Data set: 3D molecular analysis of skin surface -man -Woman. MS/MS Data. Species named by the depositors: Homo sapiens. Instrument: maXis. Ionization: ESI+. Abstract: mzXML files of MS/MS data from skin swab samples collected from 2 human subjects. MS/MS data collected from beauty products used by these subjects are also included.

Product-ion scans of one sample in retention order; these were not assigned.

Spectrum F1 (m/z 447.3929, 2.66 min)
MZ <- c(399.1037, 387.2438, 385.0112, 317.2166, 316.1443, 312.0283, 306.0085, 300.1163, 299.1312, 298.1382, 288.1557, 281.0661, 245.1820, 241.0896, 221.0288, 204.0730, 185.0714, 165.0649, 139.0501, 128.1055, 118.0067, 115.0447)
intensity <- c(193, 184, 239, 193, 322, 189, 295, 239, 193, 999, 189, 184, 230, 230, 230, 184, 216, 244, 184, 239, 258, 184)

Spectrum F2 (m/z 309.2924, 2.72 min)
MZ <- c(307.1512, 307.1128, 289.1393, 273.0247, 265.1487, 263.1210, 254.0025, 251.1690, 251.1217, 250.0696, 249.0041, 223.0330, 221.0376, 207.1544, 193.1320, 176.0242, 162.0974, 151.0956, 133.0829, 110.0316, 103.0371, 78.9107)
intensity <- c(516, 716, 733, 450, 533, 533, 866, 650, 766, 999, 749, 516, 899, 699, 799, 766, 583, 749, 833, 833, 650, 383)

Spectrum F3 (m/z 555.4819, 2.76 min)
MZ <- c(553.0332, 524.3150, 509.6207, 495.0955, 443.4749, 442.2689, 438.8859, 427.7152, 387.1772, 354.9870, 343.9655, 323.1769, 313.0872, 310.9291, 278.1747, 237.1137, 205.1375, 201.0766, 181.0680, 150.0555, 140.0892, 140.0421)
intensity <- c(896, 632, 588, 661, 661, 749, 676, 808, 691, 544, 676, 573, 558, 647, 999, 661, 691, 632, 720, 764, 823, 676)

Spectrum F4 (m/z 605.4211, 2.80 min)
MZ <- c(603.6344, 602.7255, 602.5593, 602.3102, 602.2015, 583.9540, 583.8242, 572.0139, 560.3054, 401.0620, 391.1498, 379.1887, 355.0921, 322.0976, 286.0318, 269.1231, 233.0416, 231.0986, 218.9835, 159.0868, 150.0702, 107.9274)
intensity <- c(706, 690, 999, 940, 676, 955, 676, 955, 706, 646, 676, 837, 750, 661, 661, 720, 793, 720, 690, 706, 837, 646)

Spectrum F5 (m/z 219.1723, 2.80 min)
MZ <- c(217.1051, 202.0824, 201.0880, 198.2538, 190.0913, 189.0940, 174.0630, 169.0681, 163.1125, 163.0744, 158.0644, 145.0607, 138.1716, 136.9907, 117.0705)
intensity <- c(999, 195, 225, 266, 231, 544, 242, 296, 260, 260, 278, 195, 225, 313, 213)

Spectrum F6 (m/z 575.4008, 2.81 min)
MZ <- c(545.9575, 526.5281, 510.1151, 498.2574, 492.0762, 470.5517, 458.0196, 446.3585, 443.9780, 425.0939, 421.2054, 327.9737, 291.1020, 267.0250, 260.1409, 245.9585, 241.2998, 220.0950, 181.0573, 161.0529, 102.0438, 98.9737)
intensity <- c(628, 822, 741, 757, 902, 645, 596, 580, 950, 757, 709, 886, 709, 596, 580, 628, 661, 693, 999, 564, 580, 693)

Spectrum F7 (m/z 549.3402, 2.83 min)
MZ <- c(547.1530, 534.2975, 518.4858, 504.6827, 491.2026, 487.2504, 487.1362, 459.2980, 454.0338, 451.9460, 443.0603, 413.2069, 394.1740, 327.1058, 318.1813, 286.1866, 282.1247, 280.1229, 265.1651, 237.0899, 232.0736, 216.1307)
intensity <- c(644, 677, 580, 644, 612, 677, 725, 580, 999, 612, 725, 596, 644, 580, 580, 854, 596, 644, 725, 596, 902, 773)

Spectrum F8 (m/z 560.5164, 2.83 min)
MZ <- c(558.7710, 558.6677, 558.3140, 557.9865, 557.6568, 557.3184, 543.2865, 531.7085, 520.6129, 507.2653, 503.3066, 475.2422, 374.6804, 355.2083, 331.0837, 323.1484, 225.1182, 221.7720, 186.9984, 181.0600, 155.0692, 103.9360)
intensity <- c(331, 300, 254, 300, 259, 999, 362, 248, 290, 259, 528, 274, 264, 248, 295, 243, 254, 264, 243, 243, 243, 373)

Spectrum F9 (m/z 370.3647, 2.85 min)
MZ <- c(368.1993, 364.1176, 354.2175, 353.2534, 353.2167, 311.2064, 310.1017, 308.1600, 281.0995, 276.0547, 266.1575, 257.0052, 255.0948, 243.1393, 238.1573, 211.0735, 141.0943, 135.1130, 133.0800, 129.1029, 126.0664, 80.9996)
intensity <- c(446, 321, 339, 366, 999, 348, 366, 330, 339, 366, 428, 473, 366, 428, 348, 303, 348, 312, 419, 375, 393, 491)

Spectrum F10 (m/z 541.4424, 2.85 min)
MZ <- c(539.1905, 508.2472, 481.1642, 475.5372, 452.1744, 384.8980, 371.1069, 367.0662, 351.1994, 344.1058, 337.1577, 327.1561, 322.1011, 285.1776, 237.1131, 219.0964, 202.0965, 199.0643, 184.0604, 181.0472, 166.9108, 140.9123)
intensity <- c(219, 312, 225, 219, 329, 237, 248, 219, 214, 208, 214, 214, 219, 237, 277, 624, 208, 324, 208, 999, 254, 289)

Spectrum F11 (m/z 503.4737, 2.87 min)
MZ <- c(459.2776, 442.9972, 404.2000, 371.2204, 357.1458, 355.1481, 328.1933, 323.2591, 309.1794, 291.3259, 283.1831, 261.1526, 221.1378, 216.7776, 177.1102, 176.0973, 146.9661, 133.1058, 133.0834, 133.0416, 106.8509, 98.9697)
intensity <- c(203, 164, 148, 224, 182, 151, 148, 148, 239, 200, 151, 200, 327, 179, 896, 151, 164, 164, 999, 160, 164, 157)

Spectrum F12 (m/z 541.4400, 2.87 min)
MZ <- c(498.5149, 480.4702, 471.0868, 439.2693, 406.6680, 387.0910, 377.1569, 331.1487, 326.9796, 324.0860, 323.1589, 281.1461, 279.1179, 265.1325, 255.0788, 223.0984, 182.0492, 181.0465, 151.0467, 141.0446, 130.0496, 115.0468)
intensity <- c(536, 512, 707, 634, 609, 500, 548, 524, 816, 512, 536, 743, 597, 512, 536, 524, 634, 999, 500, 548, 585, 524)

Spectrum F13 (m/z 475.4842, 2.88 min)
MZ <- c(473.3136, 472.3055, 447.2414, 438.8315, 437.0659, 402.0985, 387.0792, 347.1798, 323.2282, 323.0981, 313.2103, 297.1453, 289.8368, 284.1300, 279.1188, 271.1407, 239.1131, 218.0568, 207.0656, 155.1658, 129.0983, 125.9569)
intensity <- c(649, 946, 771, 859, 701, 771, 806, 736, 893, 666, 806, 824, 771, 736, 999, 736, 859, 666, 666, 701, 631, 841)

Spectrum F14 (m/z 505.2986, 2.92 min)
MZ <- c(502.2758, 444.2627, 442.1724, 440.2456, 415.2354, 410.9970, 379.7077, 378.4022, 370.0341, 343.1382, 329.1332, 311.1184, 297.2858, 293.1286, 263.0952, 245.0199, 237.0805, 213.1832, 203.0650, 177.1142, 154.1240, 114.0969)
intensity <- c(487, 487, 662, 612, 699, 537, 500, 761, 662, 637, 999, 487, 562, 624, 549, 861, 574, 500, 687, 749, 474, 474)

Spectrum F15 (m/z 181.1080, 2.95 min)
MZ <- c(179.0733, 174.8172, 159.9713, 144.0880, 144.0450, 141.9556, 139.0336, 138.0289, 137.0208, 122.1165, 113.9630, 97.9627, 96.0752, 96.0109)
intensity <- c(792, 735, 773, 848, 792, 773, 603, 999, 622, 264, 848, 717, 735, 754)

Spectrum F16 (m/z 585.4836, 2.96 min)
MZ <- c(583.3814, 583.2980, 582.8817, 558.3096, 554.6062, 551.1907, 550.4202, 544.8325, 512.2966, 493.0915, 394.2567, 361.1769, 331.1450, 331.1087, 323.1465, 289.1122, 287.1870, 255.0151, 250.1231, 222.8220, 184.0683, 120.0604)
intensity <- c(571, 542, 571, 585, 685, 628, 628, 571, 571, 728, 842, 842, 999, 699, 628, 671, 585, 685, 642, 557, 785, 614)

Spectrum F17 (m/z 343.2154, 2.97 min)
MZ <- c(341.2032, 341.1624, 325.0933, 317.1030, 311.1887, 297.1144, 283.1534, 267.1581, 261.1558, 231.1649, 219.0128, 211.1370, 199.0557, 181.0485, 177.0856, 163.1632, 155.0716, 136.9905, 129.0508, 125.0541, 110.0629, 95.0437)
intensity <- c(381, 406, 999, 372, 364, 770, 372, 364, 432, 372, 390, 347, 364, 982, 466, 364, 356, 432, 347, 398, 372, 432)

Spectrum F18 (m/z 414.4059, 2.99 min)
MZ <- c(412.1639, 397.2332, 387.1342, 386.1834, 381.6919, 368.1077, 361.7787, 358.1469, 353.0776, 352.8383, 326.0916, 322.1582, 310.0876, 307.1827, 282.0611, 265.1618, 243.1641, 242.0267, 210.9348, 186.1666, 177.1071, 132.9338)
intensity <- c(783, 742, 635, 675, 635, 648, 770, 648, 635, 716, 729, 702, 635, 689, 661, 891, 770, 661, 716, 621, 999, 648)

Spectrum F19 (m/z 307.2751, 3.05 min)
MZ <- c(304.8713, 300.9994, 299.0899, 296.6893, 296.1891, 289.1699, 287.1702, 264.0773, 249.1423, 249.1092, 249.0732, 241.1297, 235.0597, 223.0241, 221.1411, 220.1096, 210.1138, 177.1083, 175.0883, 166.0865, 158.9637, 144.0703)
intensity <- c(383, 401, 345, 495, 999, 514, 448, 523, 364, 373, 355, 430, 411, 401, 430, 411, 467, 458, 392, 411, 383, 570)

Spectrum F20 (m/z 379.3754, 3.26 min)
MZ <- c(377.3000, 373.7098, 373.2834, 373.2134, 371.2394, 370.7333, 362.2189, 351.7141, 350.1746, 340.2079, 321.1269, 315.1573, 289.0988, 277.0507, 255.1360, 240.1266, 221.1395, 204.0815, 177.1077, 166.0891, 131.0682, 115.0319)
intensity <- c(288, 500, 242, 999, 691, 903, 434, 404, 237, 293, 242, 237, 237, 242, 267, 272, 293, 252, 373, 257, 282, 237)

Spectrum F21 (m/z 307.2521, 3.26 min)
MZ <- c(305.1724, 305.1458, 292.1212, 290.1418, 273.2484, 268.0826, 260.1536, 251.0745, 234.9682, 234.0541, 227.1588, 215.9961, 214.1227, 214.0820, 204.0530, 193.0435, 186.1666, 149.0699, 147.0434, 129.8568, 127.9208, 99.0390)
intensity <- c(655, 546, 531, 718, 578, 749, 780, 858, 624, 671, 609, 905, 999, 609, 531, 796, 593, 609, 702, 702, 967, 655)

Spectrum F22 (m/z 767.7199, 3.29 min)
MZ <- c(764.2674, 755.0280, 749.1127, 734.5505, 639.6684, 581.9408, 531.1441, 500.1819, 499.1926, 441.2717, 430.4396, 397.2375, 394.2054, 343.1209, 309.1968, 270.0606, 258.0813, 254.1105, 239.1378, 229.0521, 225.0733, 133.0852)
intensity <- c(346, 385, 393, 519, 362, 456, 385, 464, 999, 598, 354, 354, 401, 370, 354, 370, 425, 354, 338, 433, 354, 370)

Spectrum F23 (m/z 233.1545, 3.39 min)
MZ <- c(233.1507, 231.1588, 196.1189, 195.0864, 193.1762, 192.9771, 192.1708, 175.1448, 133.9888, 126.9549, 113.9587, 106.0830, 89.0805)
intensity <- c(649, 716, 783, 600, 683, 999, 449, 683, 816, 716, 616, 683, 483)

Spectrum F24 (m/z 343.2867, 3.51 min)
MZ <- c(330.1501, 327.0841, 318.0889, 307.1896, 306.1582, 281.1461, 258.0045, 249.0481, 177.1216, 166.0876, 161.0579, 160.1275, 149.0651, 145.8202, 145.0163, 137.0645, 134.9904, 131.1434, 130.0451, 126.0284, 125.0897, 105.0343)
intensity <- c(704, 835, 688, 769, 835, 720, 704, 737, 737, 835, 688, 737, 671, 704, 884, 868, 802, 720, 720, 999, 851, 835)

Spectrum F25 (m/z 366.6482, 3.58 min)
MZ <- c(364.8603, 359.2211, 331.1924, 312.1726, 243.1518, 218.1040, 210.1194, 205.7679, 199.1206, 188.1084, 177.1113, 171.0207, 166.0878, 157.9794, 155.0968, 146.0885, 145.0164, 133.0858, 124.0798, 111.0736, 102.0639, 94.0036)
intensity <- c(382, 362, 369, 389, 349, 355, 355, 382, 355, 382, 597, 389, 791, 389, 999, 362, 362, 583, 436, 798, 389, 349)

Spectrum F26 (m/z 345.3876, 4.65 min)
MZ <- c(343.1872, 336.9347, 336.9054, 331.2247, 328.2294, 301.1374, 250.9389, 241.0030, 238.0037, 227.2247, 226.2112, 225.1777, 215.0642, 196.9781, 139.1087, 128.0559, 115.0297)
intensity <- c(384, 248, 160, 64, 288, 280, 208, 264, 240, 551, 999, 320, 392, 248, 296, 384, 272)

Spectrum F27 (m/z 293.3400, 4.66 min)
MZ <- c(291.1512, 275.1992, 273.2165, 273.0018, 246.9425, 237.0960, 236.0279, 231.0622, 215.0789, 161.1342, 160.1320, 159.8179, 142.1231, 142.0887, 136.1233, 134.0166, 123.1125, 123.0396, 109.1235)
intensity <- c(262, 341, 325, 436, 254, 404, 301, 246, 63, 690, 999, 341, 317, 285, 293, 293, 198, 174, 238)

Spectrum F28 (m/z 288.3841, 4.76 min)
MZ <- c(286.3380, 286.2883, 286.2404, 285.6852, 272.2625, 272.2019, 271.1878, 262.7340, 253.0712, 245.1727, 241.2318, 241.0433, 240.2333, 231.1227, 229.8418, 179.0106, 161.0908, 140.1022, 116.0629, 115.0332, 106.0875, 105.0894)
intensity <- c(251, 999, 333, 348, 231, 297, 466, 246, 338, 266, 810, 251, 282, 405, 359, 277, 246, 287, 241, 297, 292, 251)

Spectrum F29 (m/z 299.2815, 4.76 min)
MZ <- c(296.9636, 282.1513, 281.0594, 261.2170, 258.2583, 257.2444, 244.1176, 243.0989, 241.2303, 240.2296, 233.0840, 209.1094, 208.9138, 199.0951, 177.0024, 163.0159, 157.1102, 142.9582, 141.0612, 135.8912, 117.0877, 81.0086)
intensity <- c(137, 274, 330, 250, 354, 652, 346, 298, 338, 999, 306, 258, 427, 362, 371, 362, 379, 290, 225, 242, 379, 177)

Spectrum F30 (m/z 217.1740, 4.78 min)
MZ <- c(215.1343, 215.0905, 208.0575, 177.0024, 174.9883, 147.1327, 100.9852)
intensity <- c(463, 555, 685, 999, 906, 573, 777)

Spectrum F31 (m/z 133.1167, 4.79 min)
MZ <- c(120.0212, 111.0127, 105.0628, 104.0455, 103.0170, 99.9103)
intensity <- c(806, 876, 999, 824, 806, 280)

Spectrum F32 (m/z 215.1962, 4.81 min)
MZ <- c(213.1310, 198.1164, 197.1430, 197.0871, 196.0075, 183.1140, 176.0850, 171.1481, 157.0778, 139.1088, 131.9331, 112.0298, 98.9757, 98.0218)
intensity <- c(297, 593, 640, 780, 437, 812, 656, 843, 983, 937, 546, 999, 827, 812)

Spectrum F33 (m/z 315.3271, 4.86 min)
MZ <- c(298.2754, 297.1624, 282.2582, 281.2626, 280.2607, 280.2310, 279.2475, 278.2442, 275.1264, 271.1407, 256.0298, 250.2457, 249.1894, 221.0308, 214.2013, 209.0805, 193.9930, 181.9955, 163.0463, 135.0782, 114.9380, 113.9078)
intensity <- c(384, 336, 352, 648, 999, 352, 360, 336, 416, 424, 400, 456, 336, 344, 128, 296, 256, 368, 80, 344, 232, 408)

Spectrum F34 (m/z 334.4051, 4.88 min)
MZ <- c(332.2831, 332.1924, 317.2848, 316.2821, 314.2466, 304.8123, 298.2698, 296.2577, 295.1319, 281.2663, 278.1116, 277.1633, 267.1257, 177.9913, 163.1429, 151.0076, 123.1169, 121.0984, 121.0786, 120.0605, 112.1225, 89.9541)
intensity <- c(458, 312, 330, 999, 513, 339, 422, 385, 312, 330, 312, 348, 385, 275, 312, 385, 495, 385, 339, 330, 348, 458)

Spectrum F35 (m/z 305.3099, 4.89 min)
MZ <- c(289.1699, 286.2740, 284.9558, 267.1614, 262.9791, 261.1834, 247.0644, 246.1238, 226.0595, 221.8697, 215.1372, 192.0468, 173.0878, 160.9469, 143.0700, 96.0168)
intensity <- c(573, 514, 294, 793, 720, 470, 338, 632, 706, 647, 441, 940, 999, 441, 470, 470)

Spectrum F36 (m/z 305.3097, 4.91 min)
MZ <- c(303.1921, 303.1615, 302.9393, 287.1231, 286.2740, 264.9739, 262.9663, 257.1743, 253.9995, 245.0772, 243.1672, 229.9294, 229.0913, 225.1689, 204.0218, 191.1049, 170.0203, 153.0785, 126.9034, 115.0362)
intensity <- c(565, 848, 811, 245, 716, 283, 697, 565, 999, 999, 659, 584, 923, 811, 848, 678, 716, 829, 678, 904)

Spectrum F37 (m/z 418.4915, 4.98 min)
MZ <- c(416.3358, 416.1082, 410.1750, 400.3015, 372.1543, 361.3022, 359.1760, 341.3065, 336.1466, 327.9775, 324.9574, 324.9108, 301.2517, 299.2549, 297.2794, 290.9086, 281.2414, 237.1513, 212.1765, 177.1191, 171.0598, 145.0141)
intensity <- c(999, 487, 439, 609, 536, 487, 609, 560, 548, 426, 548, 439, 414, 597, 451, 390, 840, 560, 463, 658, 573, 560)

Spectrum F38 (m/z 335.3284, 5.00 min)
MZ <- c(333.1933, 328.2584, 327.7071, 319.3004, 319.2292, 316.2782, 274.1373, 263.0018, 253.0965, 244.9944, 214.9622, 168.9737, 167.0676, 133.8968, 129.0645, 108.1425)
intensity <- c(377, 444, 222, 500, 488, 710, 388, 999, 710, 366, 388, 522, 488, 189, 577, 544)

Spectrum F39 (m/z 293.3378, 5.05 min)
MZ <- c(291.1599, 286.0118, 273.2224, 258.0208, 255.1744, 245.9056, 235.0387, 233.1420, 224.9631, 224.1491, 217.1882, 215.9700, 206.9771, 193.1378, 177.1244, 161.1307, 160.1319, 158.9087, 142.1197, 113.1193, 112.1120, 105.8681)
intensity <- c(88, 68, 57, 123, 85, 90, 88, 96, 90, 93, 85, 126, 93, 99, 120, 178, 999, 99, 88, 123, 104, 85)

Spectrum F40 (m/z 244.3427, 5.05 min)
MZ <- c(231.1683, 205.0180, 189.0120, 161.9812, 145.1243, 102.9504)
intensity <- c(999, 999, 888, 688, 399, 844)

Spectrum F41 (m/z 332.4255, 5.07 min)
MZ <- c(330.2842, 330.2336, 318.0573, 313.2838, 312.2817, 301.2379, 295.1014, 294.2734, 271.0886, 257.1330, 225.0317, 209.0750, 209.0204, 199.8456, 193.1930, 189.7924, 178.1242, 171.0988, 165.2108, 146.1136, 133.9775, 98.9916)
intensity <- c(803, 627, 607, 921, 588, 745, 568, 568, 803, 431, 999, 901, 666, 118, 843, 764, 470, 979, 118, 666, 607, 686)

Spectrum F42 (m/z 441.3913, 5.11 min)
MZ <- c(439.2742, 414.2272, 391.7447, 382.9919, 381.2105, 374.9080, 360.8487, 360.1347, 353.9685, 349.8178, 347.1137, 332.9513, 321.2379, 315.1789, 314.0143, 296.1793, 281.0097, 266.0247, 254.1457, 239.1474, 215.0441, 97.0676)
intensity <- c(641, 999, 761, 701, 701, 597, 701, 671, 656, 641, 731, 686, 582, 701, 641, 597, 850, 835, 656, 597, 805, 910)

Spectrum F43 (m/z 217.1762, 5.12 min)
MZ <- c(215.0908, 197.0120, 193.0742, 177.0027, 130.9978, 129.1256)
intensity <- c(840, 954, 931, 795, 999, 749)

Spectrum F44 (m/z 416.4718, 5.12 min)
MZ <- c(413.8740, 408.2754, 399.2553, 377.1692, 373.6915, 363.1505, 362.2458, 358.9160, 341.2075, 327.2069, 324.9755, 322.1587, 309.6992, 268.9210, 259.1472, 247.1711, 195.1173, 192.9443, 177.0053, 135.0761, 119.0837, 102.9404)
intensity <- c(380, 387, 349, 372, 325, 341, 364, 325, 333, 418, 325, 511, 503, 395, 341, 372, 387, 387, 325, 999, 341, 426)

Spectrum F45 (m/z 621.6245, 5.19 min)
MZ <- c(609.8345, 581.7299, 525.2906, 507.2698, 493.7815, 420.7971, 407.1901, 369.1852, 351.1473, 347.2023, 295.1526, 254.1391, 232.1342, 211.1343, 199.1205, 179.7824, 177.1058, 168.1046, 158.0169, 133.0830, 127.0716, 123.0750)
intensity <- c(999, 782, 637, 622, 637, 652, 695, 782, 695, 637, 941, 753, 883, 666, 666, 695, 622, 724, 710, 753, 695, 681)

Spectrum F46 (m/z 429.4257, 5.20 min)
MZ <- c(427.2299, 415.2723, 395.2335, 386.8720, 381.6959, 375.2545, 343.8808, 335.9422, 327.1346, 326.9223, 316.1261, 302.9255, 277.9690, 255.2474, 254.2452, 239.1256, 222.0744, 177.0528, 169.0461, 121.0612, 120.9824, 119.0835)
intensity <- c(134, 183, 274, 239, 394, 253, 113, 141, 260, 281, 218, 289, 274, 359, 999, 155, 113, 373, 260, 232, 232, 310)

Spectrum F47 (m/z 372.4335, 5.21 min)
MZ <- c(360.0513, 355.8144, 314.2150, 313.2111, 282.2149, 261.1528, 255.2538, 254.2449, 254.2159, 253.2153, 245.9773, 239.0210, 237.1267, 234.7549, 218.9688, 158.9613, 149.0603, 133.9567, 131.0068, 112.0361, 100.9853, 94.0653)
intensity <- c(286, 274, 216, 674, 261, 229, 242, 674, 630, 999, 318, 286, 210, 369, 216, 280, 280, 337, 350, 331, 242, 210)

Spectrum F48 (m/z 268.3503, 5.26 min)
MZ <- c(266.1370, 251.2544, 249.1990, 239.2487, 227.0989, 221.1472, 208.9915, 207.1660, 207.1374, 207.0600, 177.0820, 176.9987, 168.1728, 167.1062, 145.1219, 135.8426, 130.9954, 128.9854, 100.0217)
intensity <- c(823, 862, 999, 862, 627, 803, 568, 411, 803, 607, 940, 783, 353, 431, 333, 764, 921, 686, 783)

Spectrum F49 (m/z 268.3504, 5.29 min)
MZ <- c(266.1906, 266.1349, 251.2198, 249.1520, 239.8648, 238.2588, 226.7933, 225.7696, 214.1491, 209.1067, 203.1447, 185.0147, 183.1276, 139.0385, 119.0380, 116.0437, 112.9881)
intensity <- c(571, 618, 761, 539, 428, 587, 301, 999, 888, 682, 682, 824, 824, 555, 95, 634, 428)

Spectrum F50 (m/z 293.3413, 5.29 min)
MZ <- c(281.0696, 278.0786, 276.1607, 274.2198, 273.2124, 268.8197, 247.1647, 235.0447, 226.9941, 221.9973, 175.1122, 163.9982, 161.1303, 160.1303, 155.9427, 147.0435, 146.0944, 143.1200, 142.1220, 140.9620, 131.0000, 112.9564)
intensity <- c(78, 107, 102, 81, 73, 121, 110, 75, 118, 134, 118, 113, 134, 999, 62, 113, 86, 115, 73, 64, 115, 73)

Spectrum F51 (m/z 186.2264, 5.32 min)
MZ <- c(174.0790, 170.1477, 156.1342, 155.8857, 143.9665, 134.8958, 129.1551, 129.1008, 128.9810, 126.9484, 100.9254)
intensity <- c(892, 517, 802, 999, 428, 571, 749, 713, 713, 678, 571)

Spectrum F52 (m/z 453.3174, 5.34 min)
MZ <- c(451.2922, 451.2593, 451.2025, 435.3629, 423.1357, 422.3420, 419.1951, 417.9860, 406.0311, 404.7010, 379.6621, 371.2493, 362.1313, 352.2038, 326.2072, 323.2168, 303.9519, 296.8921, 281.7007, 245.1170, 193.0964, 154.9406)
intensity <- c(672, 637, 603, 758, 930, 740, 775, 603, 603, 999, 930, 637, 844, 706, 827, 775, 775, 723, 758, 740, 792, 655)

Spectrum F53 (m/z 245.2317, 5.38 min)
MZ <- c(243.1331, 236.0830, 227.9544, 227.1739, 203.1077, 200.9949, 199.0054, 192.1296, 186.9549, 184.2143, 183.0952, 178.0577, 173.1167, 173.0434, 161.0100, 160.0419, 158.1095, 145.1027, 135.0020, 130.0860, 124.0726, 105.0629)
intensity <- c(999, 999, 631, 561, 999, 771, 631, 999, 807, 894, 736, 701, 684, 999, 648, 824, 859, 859, 894, 473, 789, 614)

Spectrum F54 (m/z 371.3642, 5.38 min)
MZ <- c(369.2290, 327.2534, 312.0003, 290.1047, 285.1776, 271.7835, 270.2668, 269.2652, 268.2596, 268.2262, 267.9800, 257.1042, 253.2169, 245.1572, 232.0827, 218.1275, 209.0807, 159.0617, 139.8468, 138.0758, 121.0984, 118.9880)
intensity <- c(98, 77, 84, 129, 94, 70, 103, 227, 999, 96, 108, 91, 94, 91, 61, 127, 77, 96, 73, 110, 120, 120)

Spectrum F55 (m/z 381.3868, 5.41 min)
MZ <- c(367.0248, 363.1809, 362.9459, 347.2175, 334.1542, 333.8851, 324.8788, 323.8896, 323.1523, 316.3812, 312.1624, 312.1342, 300.9723, 297.9146, 290.2169, 290.0745, 287.1977, 239.1413, 188.9082)
intensity <- c(708, 690, 599, 654, 817, 690, 599, 309, 309, 781, 363, 708, 999, 327, 490, 672, 744, 690, 490)

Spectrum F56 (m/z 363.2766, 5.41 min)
MZ <- c(361.2269, 361.1928, 361.1096, 326.3006, 323.7428, 323.1845, 323.1166, 318.0894, 305.2506, 304.9413, 290.9088, 285.3023, 261.1081, 229.1368, 209.0809, 205.1549, 187.0911, 186.1316, 154.1614, 149.0119, 111.0737, 102.0520)
intensity <- c(538, 711, 615, 826, 768, 576, 730, 883, 711, 615, 883, 557, 365, 634, 500, 711, 711, 634, 999, 672, 557, 634)

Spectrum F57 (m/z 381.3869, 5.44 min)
MZ <- c(379.3323, 379.2117, 378.0081, 366.2512, 363.2111, 355.1748, 347.3249, 319.9694, 319.1833, 315.0976, 314.7833, 305.1045, 300.6822, 299.0558, 266.2129, 253.9902, 225.9042, 220.9550, 172.0763)
intensity <- c(426, 655, 475, 360, 409, 557, 508, 442, 475, 999, 458, 966, 246, 671, 491, 671, 573, 540, 933)

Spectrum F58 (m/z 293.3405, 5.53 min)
MZ <- c(291.2281, 291.1887, 267.0382, 265.2626, 251.1411, 234.1366, 234.0910, 220.0214, 207.1204, 198.0215, 190.1930, 161.1320, 161.0152, 160.1302, 157.8995, 151.0690, 142.1269, 140.1035, 125.0899, 112.1121, 106.0361, 98.1067)
intensity <- c(74, 70, 76, 74, 86, 93, 82, 86, 78, 116, 93, 101, 67, 999, 84, 99, 91, 99, 65, 68, 70, 88)

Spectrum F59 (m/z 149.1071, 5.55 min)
MZ <- c(149.1066, 147.0872, 141.1370, 132.0646, 130.0022, 129.1099, 120.0781, 117.0513, 111.1031, 110.0756, 110.0088, 105.0283)
intensity <- c(146, 937, 552, 874, 406, 406, 375, 375, 624, 73, 447, 999)

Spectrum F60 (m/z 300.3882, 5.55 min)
MZ <- c(285.8706, 285.2956, 284.2782, 283.2799, 283.0415, 282.2785, 267.0253, 264.2609, 257.2403, 253.2774, 252.2658, 249.0454, 245.0609, 239.2306, 230.1379, 226.2514, 158.9465, 144.0740, 136.8977, 106.9911, 94.0712)
intensity <- c(49, 56, 41, 270, 70, 999, 81, 69, 56, 115, 142, 83, 78, 88, 72, 63, 54, 67, 70, 45, 76)

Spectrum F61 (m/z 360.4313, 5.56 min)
MZ <- c(344.2466, 322.0338, 319.1764, 318.9915, 303.0471, 301.0379, 297.9353, 289.8103, 255.2300, 250.0828, 249.1396, 247.1305, 239.0029, 228.8628, 197.2299, 185.9688, 171.0990, 148.0612, 132.1002, 119.0620, 117.9918, 115.0940)
intensity <- c(493, 962, 456, 456, 592, 530, 160, 444, 999, 579, 469, 382, 530, 752, 456, 506, 271, 444, 752, 247, 345, 604)

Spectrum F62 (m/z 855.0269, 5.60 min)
MZ <- c(827.6996, 722.9594, 693.2355, 672.1900, 643.5704, 637.3712, 619.3553, 585.2244, 585.1763, 496.3186, 494.2638, 395.9817, 327.1996, 315.0128, 311.2242, 301.8392, 299.1453, 272.8311, 267.9168, 250.1581, 223.1016, 135.1154)
intensity <- c(666, 777, 629, 721, 999, 666, 721, 685, 758, 721, 981, 740, 703, 740, 999, 888, 721, 721, 629, 962, 703, 740)

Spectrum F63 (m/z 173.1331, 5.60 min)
MZ <- c(148.1192, 133.0027, 132.0018, 131.0023, 130.1179, 129.1120, 126.9640, 120.1020, 118.9707, 101.0573)
intensity <- c(469, 550, 438, 520, 316, 999, 500, 469, 540, 448)
